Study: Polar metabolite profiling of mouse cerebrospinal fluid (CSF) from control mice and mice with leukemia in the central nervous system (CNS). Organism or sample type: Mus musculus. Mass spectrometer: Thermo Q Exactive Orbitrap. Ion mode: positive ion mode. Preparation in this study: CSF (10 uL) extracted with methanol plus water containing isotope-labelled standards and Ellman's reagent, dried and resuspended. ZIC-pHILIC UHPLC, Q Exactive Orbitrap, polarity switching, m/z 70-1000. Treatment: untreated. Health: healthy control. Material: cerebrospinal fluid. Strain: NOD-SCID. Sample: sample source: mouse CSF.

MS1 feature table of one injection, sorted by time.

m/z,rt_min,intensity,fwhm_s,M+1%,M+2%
72.081,2.59,2.4e5,48,-,-
175.086,2.62,4.9e5,13,-,-
126.066,2.62,2.1e5,18,-,-
189.098,2.65,1.1e6,22,-,-
253.190,2.65,5.3e5,18,-,-
294.213,2.65,5.0e5,18,-,-
233.091,2.65,3.1e5,43,-,-
95.024,2.65,2.8e5,8,-,-
394.288,2.65,2.8e5,21,-,-
252.086,2.65,2.7e5,11,-,-
502.039,2.65,2.6e5,26,-,-
145.170,2.65,2.2e5,50,-,-
254.113,2.65,2.1e5,18,-,-
168.123,2.67,1.9e6,16,-,-
157.072,2.67,1.7e6,24,-,-
127.050,2.67,1.5e6,14,-,-
155.118,2.67,1.5e6,19,-,-
219.108,2.67,1.2e6,19,-,-
279.097,2.67,1.2e6,27,-,-
187.082,2.67,1.2e6,22,-,-
350.214,2.67,8.0e5,24,-,-
228.195,2.67,7.6e5,69,-,-
308.069,2.67,5.3e5,27,-,-
218.102,2.67,5.3e5,22,-,-
127.039,2.67,5.3e5,16,-,-
238.082,2.67,5.0e5,18,-,-
113.034,2.67,4.8e5,13,-,-
89.060,2.67,4.7e5,19,-,-
197.128,2.67,4.3e5,22,-,-
229.104,2.67,4.0e5,35,-,-
295.092,2.67,3.9e5,62,-,-
278.113,2.67,3.4e5,40,-,-
272.112,2.67,3.2e5,16,-,-
476.996,2.67,3.2e5,26,-,-
388.253,2.67,3.0e5,18,-,-
222.039,2.67,3.0e5,67,-,-
243.106,2.67,2.6e5,16,-,-
165.048,2.70,1.5e6,14,-,-
116.016,2.70,1.4e6,13,-,-
110.060,2.70,8.9e5,14,-,-
